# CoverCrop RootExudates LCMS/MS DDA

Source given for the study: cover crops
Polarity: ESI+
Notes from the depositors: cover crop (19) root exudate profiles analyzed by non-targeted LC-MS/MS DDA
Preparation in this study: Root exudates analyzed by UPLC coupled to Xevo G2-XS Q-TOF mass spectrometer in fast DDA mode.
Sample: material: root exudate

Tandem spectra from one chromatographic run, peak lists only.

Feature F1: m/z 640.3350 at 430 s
mz,intensity
124.060,89
140.108,33
203.150,40
238.172,53
269.151,34
320.673,68
525.001,60
525.291,32
557.303,71
573.058,58
601.740,35
609.328,85
612.828,32
613.692,36
618.384,100
623.311,40
631.859,69
632.253,33

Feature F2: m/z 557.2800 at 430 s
mz,intensity
229.209,48
261.138,68
272.126,52
313.257,42
325.130,48
338.151,100
399.195,56
423.318,62
442.279,44
452.244,44
455.298,55
459.278,52
464.706,50
501.235,42
528.266,70
539.304,64
544.990,64
548.287,50

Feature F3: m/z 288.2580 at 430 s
mz,intensity
57.070,4
70.062,9
70.065,20
70.071,12
88.075,75
89.086,12
105.069,7
106.088,100
108.051,3
138.133,5
145.100,4
148.047,4
207.194,4
214.005,5
242.240,12
242.253,10
247.114,4
270.281,5

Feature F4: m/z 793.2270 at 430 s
mz,intensity
147.126,3
173.989,1
257.154,1
400.722,1
491.284,1
493.299,1
504.439,1
581.685,1
611.084,1
711.655,2
730.393,1
732.299,1
746.381,1
765.224,3
770.882,1
772.314,1
778.639,1
793.231,100

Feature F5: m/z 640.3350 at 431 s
mz,intensity
124.085,77
145.097,79
221.136,62
288.133,81
289.109,67
305.256,77
382.057,100
400.236,62
419.131,62
439.215,98
520.287,92
536.076,67
554.116,96
559.096,86
559.113,96
587.783,79
595.327,87
631.833,65

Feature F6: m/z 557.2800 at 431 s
mz,intensity
89.065,35
133.085,21
140.070,48
212.171,50
220.158,37
256.156,21
265.231,22
269.120,26
321.172,100
333.274,31
365.202,25
379.188,24
423.229,38
481.260,35
487.242,23
528.264,36
537.083,40
548.303,23

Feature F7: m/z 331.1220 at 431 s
mz,intensity
83.100,22
96.080,21
117.104,39
121.078,31
165.042,22
171.118,31
194.117,45
198.125,23
203.072,70
229.092,30
232.028,25
243.144,35
245.050,23
249.208,35
250.182,22
291.156,25
316.051,33
316.063,100

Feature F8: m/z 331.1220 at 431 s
mz,intensity
93.074,52
100.107,35
128.103,46
133.104,40
152.149,40
180.139,58
187.076,54
199.930,66
204.071,86
217.118,55
218.122,51
221.042,46
248.117,51
250.110,72
271.189,100
289.136,58
313.129,51
313.187,93

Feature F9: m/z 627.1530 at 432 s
mz,intensity
140.072,12
174.037,16
189.058,9
215.048,10
229.046,100
229.058,35
327.142,9
355.099,16
413.128,16
435.116,33
453.118,13
471.161,20
472.260,10
516.244,16
564.140,12
570.288,10
596.308,9
612.290,15

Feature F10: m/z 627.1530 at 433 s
mz,intensity
171.004,37
207.068,37
215.063,36
227.099,44
229.056,46
265.099,41
265.118,42
355.091,44
388.162,33
413.127,61
435.100,100
453.128,36
465.204,37
476.260,39
523.122,73
526.791,35
546.396,39
609.388,38

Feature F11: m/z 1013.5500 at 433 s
mz,intensity
309.122,4
405.352,10
416.807,4
423.362,100
424.365,18
424.381,5
493.370,6
511.380,44
512.368,4
512.387,4
581.384,18
582.393,4
599.399,7
669.383,4
669.404,8
867.484,9
868.472,5
967.502,5

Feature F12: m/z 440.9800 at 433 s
mz,intensity
95.086,14
107.086,15
121.106,17
133.102,20
135.116,11
148.052,100
149.056,11
161.131,12
161.140,15
163.147,12
166.027,11
201.164,11
219.176,10
297.076,28
314.081,51
314.097,13
383.330,11
440.982,48

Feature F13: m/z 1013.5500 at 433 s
mz,intensity
147.070,5
163.064,6
305.084,5
340.105,5
405.342,6
405.361,5
423.366,100
424.367,21
493.371,7
511.381,43
512.376,5
581.389,23
669.418,8
867.481,11
868.476,5
967.508,14
967.557,6
1013.560,5

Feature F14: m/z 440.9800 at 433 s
mz,intensity
95.084,81
95.089,57
107.086,53
109.101,53
121.103,83
133.106,57
135.116,83
148.053,78
149.130,56
161.132,54
163.149,49
173.131,43
175.147,46
175.157,41
189.164,47
203.181,100
233.192,52
423.363,84

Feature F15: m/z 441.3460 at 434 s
mz,intensity
95.086,100
107.086,81
109.101,60
121.101,93
133.101,53
135.117,78
147.119,55
149.132,77
161.133,90
163.148,57
175.148,67
177.166,75
189.165,69
203.181,93
215.179,53
217.197,50
229.196,92
423.362,87

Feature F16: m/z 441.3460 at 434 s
mz,intensity
95.085,80
107.086,52
109.102,76
119.085,37
121.102,60
133.102,49
135.118,63
147.117,45
149.134,70
161.133,71
163.149,61
175.149,49
177.166,54
189.166,63
203.181,93
215.182,61
229.196,71
423.363,100

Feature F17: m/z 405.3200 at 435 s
mz,intensity
95.088,26
109.100,29
119.087,36
121.103,51
123.119,28
133.101,50
145.102,34
159.117,30
173.134,46
189.165,37
201.165,67
213.165,32
215.178,32
227.184,30
241.196,31
267.212,27
281.229,30
293.150,100

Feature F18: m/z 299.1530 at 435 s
mz,intensity
77.007,44
81.073,44
82.033,100
93.035,56
133.100,44
134.109,80
144.087,51
145.099,64
151.115,61
196.051,54
199.045,42
202.164,49
228.111,53
254.085,61
254.157,49
259.128,73
281.312,58
284.069,44

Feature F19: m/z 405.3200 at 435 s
mz,intensity
93.072,42
95.086,53
107.086,43
121.103,49
133.104,53
145.102,39
147.118,52
159.119,51
187.150,35
189.163,39
199.152,37
201.165,100
203.181,52
213.166,43
215.180,44
227.181,42
253.198,35
267.215,34

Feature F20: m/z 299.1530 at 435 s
mz,intensity
95.088,100
128.063,53
132.100,37
136.131,73
144.093,61
149.141,37
156.076,37
164.072,51
177.160,93
196.132,35
197.136,35
211.117,39
227.138,69
227.186,47
238.184,43
241.072,49
254.245,61
272.202,49

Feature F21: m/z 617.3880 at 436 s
mz,intensity
109.103,32
159.030,21
159.116,18
161.132,24
163.149,19
175.150,37
189.168,23
203.179,50
205.165,22
205.195,20
217.193,20
227.179,25
243.213,20
269.229,21
405.353,29
423.363,100
424.375,33
599.394,42

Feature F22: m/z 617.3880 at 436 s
mz,intensity
95.086,29
109.100,42
161.128,33
175.146,26
191.177,29
201.164,27
203.177,46
205.155,40
215.183,26
217.198,37
229.198,34
231.213,27
405.362,35
423.359,100
423.376,64
441.384,32
581.396,28
599.393,26

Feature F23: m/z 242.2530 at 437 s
mz,intensity
57.071,33
71.022,6
71.086,100
128.143,7
130.160,21
130.166,17
145.095,7
158.072,8
159.120,6
172.082,6
172.094,6
185.139,5
189.980,5
208.120,10
211.060,48
226.075,9
226.085,37
226.095,13

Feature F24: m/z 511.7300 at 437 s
mz,intensity
121.107,14
161.131,12
175.148,10
177.163,9
198.024,11
201.170,9
217.196,11
244.050,19
261.028,28
271.051,35
271.067,20
335.036,20
407.088,23
481.088,97
482.088,21
491.241,100
491.741,31
491.769,11

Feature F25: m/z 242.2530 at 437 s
mz,intensity
57.073,12
69.074,7
71.086,100
119.086,7
127.056,7
130.162,43
131.052,6
131.085,9
141.069,8
151.046,9
167.083,7
169.099,15
183.117,6
183.126,11
211.061,57
224.141,6
226.077,14
226.102,9

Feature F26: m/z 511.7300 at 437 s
mz,intensity
192.156,12
198.029,14
203.175,11
207.072,11
220.183,15
229.044,21
230.053,9
261.029,34
271.057,54
275.007,9
335.031,28
407.083,15
481.086,87
482.084,20
491.242,100
491.736,26
492.234,15
492.252,16

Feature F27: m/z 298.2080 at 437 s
mz,intensity
83.087,4
93.069,7
100.114,8
107.086,9
135.117,17
152.144,100
153.125,4
153.145,9
180.139,57
181.143,6

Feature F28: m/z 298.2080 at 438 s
mz,intensity
83.088,4
93.071,4
100.117,3
107.085,10
135.116,17
152.143,100
153.127,5
153.147,6
180.138,51
181.139,3

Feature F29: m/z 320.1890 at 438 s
mz,intensity
91.055,37
105.043,35
109.026,82
121.096,38
135.125,35
143.087,53
156.993,35
157.110,91
166.125,53
195.026,35
202.121,88
202.159,38
214.192,46
239.109,96
249.217,41
250.165,93
279.089,100
279.192,50

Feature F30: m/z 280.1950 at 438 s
mz,intensity
83.082,13
83.086,7
93.069,10
93.075,9
95.087,7
96.090,9
98.101,16
107.088,19
114.090,7
123.009,8
135.114,18
135.122,37
145.100,8
152.145,100
174.054,7
187.123,8
201.047,28
202.052,62

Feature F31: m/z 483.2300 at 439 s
mz,intensity
59.053,92
67.924,57
89.065,84
117.087,69
117.093,70
175.136,59
175.145,71
185.078,71
203.179,61
217.128,59
245.097,100
245.150,67
255.158,90
295.261,73
379.115,84
452.271,71
457.270,94
466.302,65

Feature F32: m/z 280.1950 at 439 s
mz,intensity
55.060,12
67.054,12
68.060,18
83.089,13
93.067,22
99.080,13
123.107,11
135.109,11
145.104,11
152.143,83
153.155,13
164.081,16
201.048,100
202.051,81
222.141,14
224.143,16
237.153,18
280.191,17

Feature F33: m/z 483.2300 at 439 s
mz,intensity
116.072,21
117.092,100
175.144,22
182.120,43
203.995,55
211.092,25
231.127,40
240.025,46
245.133,31
267.205,35
269.136,21
301.174,68
369.159,33
403.103,30
426.184,29
438.308,22
455.312,30
465.260,37

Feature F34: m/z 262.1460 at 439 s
mz,intensity
79.049,2
93.069,3
93.077,3
107.069,2
109.076,2
136.074,2
137.079,2
195.000,2
202.124,3
203.121,4
203.132,5
227.171,2
233.123,3
234.135,2
246.114,35
246.135,5
247.119,46
262.145,100

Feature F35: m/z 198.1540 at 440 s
mz,intensity
55.053,9
67.064,10
71.086,11
72.983,5
74.056,10
74.065,10
83.086,7
91.056,9
99.085,7
100.070,4
116.107,100
116.121,13
116.971,20
116.980,6
117.114,5
127.055,9
155.087,13
183.082,13

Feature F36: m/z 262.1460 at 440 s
mz,intensity
93.039,3
130.056,3
137.058,3
146.060,5
147.074,3
160.120,3
202.127,3
203.128,7
203.137,7
206.085,3
232.088,3
232.098,3
246.115,38
246.126,9
247.119,39
247.131,11
248.125,9
262.148,100

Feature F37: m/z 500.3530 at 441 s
mz,intensity
59.049,10
99.088,8
117.093,55
125.099,12
135.063,12
138.092,8
152.108,100
153.111,14
156.105,16
170.115,11
175.132,18
238.186,11
252.200,30
253.206,19
337.078,43
378.112,14
482.320,8
498.473,9

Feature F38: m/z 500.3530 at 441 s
mz,intensity
117.091,54
117.101,28
138.090,27
138.095,10
152.108,100
156.101,12
157.084,12
175.133,39
231.128,33
238.177,16
239.181,18
245.144,13
252.194,46
270.206,16
271.222,12
313.224,15
337.081,34
482.299,11

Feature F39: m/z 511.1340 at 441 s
mz,intensity
207.063,10
265.107,100
266.113,9
453.114,6

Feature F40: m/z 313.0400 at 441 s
mz,intensity
135.041,3
162.029,6
163.039,10
171.078,4
177.021,4
199.070,4
199.078,15
200.082,3
227.072,26
228.080,4
255.066,13
257.081,100
258.085,10
269.047,5
270.047,4
284.070,9
285.077,7

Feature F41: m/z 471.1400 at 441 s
mz,intensity
149.024,72
171.044,4
189.056,100
190.060,6
207.066,62
208.070,4
247.094,13
265.108,10
297.039,83
298.043,8
337.070,5
339.088,11
355.082,93
356.084,17
413.110,4
413.125,8

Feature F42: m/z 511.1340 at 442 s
mz,intensity
207.065,12
265.107,100
266.113,8
453.116,5

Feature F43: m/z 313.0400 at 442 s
mz,intensity
135.046,8
149.022,4
162.029,4
163.038,11
184.058,6
199.075,21
227.072,25
228.075,4
255.066,6
257.081,100
258.086,15
284.071,8
285.077,4

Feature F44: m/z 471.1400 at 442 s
mz,intensity
149.024,89
189.056,100
190.060,10
207.066,78
208.069,4
247.099,18
248.101,4
265.105,11
265.118,5
297.040,96
298.041,7
339.087,11
355.082,99
356.081,10
413.124,12

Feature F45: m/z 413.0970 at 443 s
mz,intensity
149.020,26
149.026,92
149.095,7
189.055,37
190.068,5
207.060,7
207.068,9
208.066,5
259.209,8
267.126,5
297.036,100
297.051,80
298.051,12
298.237,5
331.244,9
355.082,26
355.098,10
372.191,8

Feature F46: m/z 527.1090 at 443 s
mz,intensity
166.124,6
227.136,6
239.057,6
253.125,11
253.136,19
281.128,100
282.136,16
288.064,6
320.163,5
338.031,5
345.167,7
373.724,12
374.675,5
385.104,5
423.348,5
466.316,5
467.196,5
499.248,5

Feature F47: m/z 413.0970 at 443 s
mz,intensity
121.032,8
143.059,8
149.025,70
150.022,8
150.029,9
189.054,93
189.061,47
191.072,8
207.069,13
208.069,15
297.031,37
297.040,100
297.057,14
347.168,9
355.075,12
355.086,17
367.177,10
373.189,9

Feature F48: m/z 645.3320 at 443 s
mz,intensity
151.051,42
157.048,40
290.190,89
328.120,58
331.214,67
337.196,36
353.221,60
364.145,64
413.141,100
424.367,52
492.861,45
501.121,42
503.269,44
536.302,45
549.251,85
587.298,41
616.327,92
616.820,59

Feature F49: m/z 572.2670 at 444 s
mz,intensity
253.135,7
281.129,100
282.134,16

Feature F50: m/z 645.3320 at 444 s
mz,intensity
157.056,34
175.095,34
245.138,37
247.216,51
284.249,41
290.066,38
418.214,96
424.209,34
463.155,34
471.161,39
493.057,42
493.208,44
522.160,51
541.143,34
545.812,36
565.346,64
593.309,100
636.344,38

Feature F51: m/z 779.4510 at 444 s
mz,intensity
141.019,7
163.062,12
365.314,4
405.351,19
406.354,4
423.362,100
424.366,34
581.378,11
582.392,4
599.379,4
599.404,5

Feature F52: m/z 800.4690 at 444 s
mz,intensity
141.028,12
159.030,14
164.063,13
217.194,12
423.362,23
424.359,64
424.378,48
425.371,57
426.366,30
426.384,32
442.377,51
443.382,100
444.383,50
584.392,12
600.381,15
602.415,30
603.403,15
800.463,13

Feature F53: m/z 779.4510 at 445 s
mz,intensity
159.027,3
163.063,3
189.164,3
203.180,3
217.188,3
229.205,3
365.326,4
405.350,14
405.366,7
406.355,4
423.363,100
424.364,23
581.390,6
582.396,6
599.398,9

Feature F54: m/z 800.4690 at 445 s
mz,intensity
115.047,22
408.379,27
423.361,17
424.363,39
424.379,30
425.375,21
426.378,16
441.362,18
441.379,53
442.373,96
443.381,100
444.382,39
444.400,18
600.408,24
601.401,33
602.396,20
602.419,23
800.475,15

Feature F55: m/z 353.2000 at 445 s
mz,intensity
119.083,49
124.055,44
138.034,68
142.072,46
155.032,54
159.113,48
164.880,46
193.093,75
239.075,56
249.121,54
251.126,71
254.077,49
256.175,44
279.155,100
279.182,56
292.138,78
293.225,56
296.166,56

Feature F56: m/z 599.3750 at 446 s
mz,intensity
121.102,43
163.147,49
175.159,39
187.149,45
189.161,53
189.173,39
203.176,52
215.182,44
217.198,86
243.217,41
247.209,100
269.225,40
275.235,43
295.242,45
405.351,77
405.371,45
423.369,67
582.390,41

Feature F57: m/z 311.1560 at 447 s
mz,intensity
70.067,5
83.050,5
95.051,4
111.040,4
121.106,4
151.109,7
153.056,24
181.049,5
181.124,5
191.117,6
193.092,4
209.118,100
210.120,18
210.136,5
212.072,7
219.108,6
237.107,5
237.116,7

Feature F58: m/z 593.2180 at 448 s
mz,intensity
175.097,5
265.108,4
277.232,4
293.071,4
293.087,4
297.160,5
323.145,100
323.174,8
324.164,4
331.153,7
367.173,5
406.695,3
422.222,4
454.127,4
466.161,4
481.306,3
564.130,4
576.341,3

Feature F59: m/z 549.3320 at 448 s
mz,intensity
140.072,71
169.100,71
231.092,78
239.138,54
251.093,58
356.143,39
359.182,52
360.188,39
379.213,37
390.046,50
397.189,100
413.736,50
423.232,37
429.262,44
434.236,42
452.186,44
464.336,43
520.967,38

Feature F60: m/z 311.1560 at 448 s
mz,intensity
83.049,6
83.084,6
95.050,6
95.088,12
111.045,10
121.073,10
125.061,8
125.101,7
153.070,8
193.087,6
209.119,100
210.116,18
210.135,10
237.111,7
250.135,6
271.216,8
284.177,11
295.073,6
